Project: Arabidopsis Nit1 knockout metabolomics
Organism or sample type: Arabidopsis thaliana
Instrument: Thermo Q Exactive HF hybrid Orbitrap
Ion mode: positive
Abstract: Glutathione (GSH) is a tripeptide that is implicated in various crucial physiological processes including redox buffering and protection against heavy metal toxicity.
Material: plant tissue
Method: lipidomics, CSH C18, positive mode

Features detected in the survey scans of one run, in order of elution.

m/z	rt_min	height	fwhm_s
757.4958	8.44	5.7e5	3
579.2940	8.44	3.1e5	8
864.7074	8.46	2.1e6	3
869.6647	8.46	1.1e6	4
658.6148	8.46	3.1e5	3
756.9945	8.46	3.9e5	3
135.0840	8.46	3.3e5	16
214.1456	8.47	3.2e5	17
718.6699	8.49	3.4e5	4
214.0709	8.49	3.0e5	5
886.6155	8.49	3.6e6	4
696.6879	8.49	6.4e5	4
409.3836	8.52	3.1e5	3
795.6301	8.52	3.2e6	4
911.6541	8.52	1.0e6	4
918.7533	8.52	5.2e5	4
197.0810	8.52	4.5e5	3
840.6854	8.52	4.4e5	3
960.8037	8.52	4.1e5	3
917.7350	8.52	4.0e5	5
839.6683	8.52	3.8e5	4
882.7345	8.52	3.7e5	3
833.5862	8.52	3.4e5	3
144.1750	8.54	5.8e5	67
213.2317	8.54	2.9e5	3
129.1025	8.54	5.6e5	95
666.5832	8.56	5.2e5	5
240.2689	8.57	4.4e5	4
130.1615	8.57	4.5e5	31
214.0709	8.57	3.9e5	4
766.6512	8.58	1.3e6	8
597.4889	8.58	8.3e5	3
599.5044	8.58	6.8e5	4
371.2410	8.58	3.8e5	18
836.7297	8.58	3.1e5	3
218.1211	8.58	3.1e5	20
436.3425	8.58	2.9e5	10
522.5617	8.59	5.8e5	3
749.6221	8.59	2.9e5	5
747.6082	8.59	2.9e5	9
194.1215	8.61	3.8e5	14
279.1739	8.61	3.3e5	2
710.6456	8.62	3.2e5	5
771.6050	8.62	3.2e5	3
538.4537	8.63	2.9e5	3
230.1407	8.64	2.9e5	18
941.6533	8.65	7.0e5	5
746.0026	8.65	3.4e5	4
1015.8101	8.65	3.1e5	4
675.5913	8.67	1.2e6	4
716.6724	8.67	4.9e5	4
635.5984	8.67	4.0e5	4
214.1493	8.67	2.9e5	3
214.1020	8.68	1.5e6	18
670.6359	8.68	6.9e5	4
1042.2810	8.68	2.9e5	3
1017.8480	8.69	3.5e5	3
214.0328	8.70	3.4e5	10
773.6213	8.71	2.7e6	4
751.6390	8.71	1.4e6	4
772.6144	8.71	9.6e5	6
789.5953	8.71	6.3e5	5
750.6306	8.71	6.0e5	5
308.2078	8.71	4.9e5	93
323.1971	8.71	4.5e5	26
1016.8473	8.71	3.3e5	5
191.1070	8.71	3.0e5	2
920.3128	8.73	5.7e5	4
214.1457	8.73	3.2e5	4
214.9534	8.73	3.0e5	3
135.0840	8.74	3.4e5	9
214.0700	8.75	3.3e5	12
135.0840	8.76	2.9e5	5
758.0027	8.77	6.9e5	4
214.1481	8.77	3.8e5	7
409.3837	8.77	3.6e5	4
654.6561	8.78	9.3e5	4
659.6116	8.78	5.0e5	3
1021.8000	8.80	3.7e5	6
744.6851	8.80	3.2e5	3
543.4931	8.81	3.2e5	4
213.2312	8.84	3.0e5	5
1016.8457	8.84	3.2e5	6
865.6900	8.85	1.4e6	4
860.7343	8.85	7.5e5	4
214.9538	8.85	3.4e5	5
397.3836	8.85	3.2e5	5
263.8198	8.86	8.8e5	3
1081.3100	8.86	8.6e5	4
263.5697	8.86	8.2e5	3
264.0694	8.86	8.1e5	3
1125.3800	8.86	5.3e5	3
1055.1665	8.86	5.1e5	3
263.8287	8.86	4.8e5	3
264.0784	8.86	4.8e5	3
263.5788	8.86	4.7e5	4
214.0709	8.86	4.6e5	4
1124.3764	8.86	4.2e5	3
1041.2723	8.86	3.6e5	3
867.7300	8.86	1.3e6	4
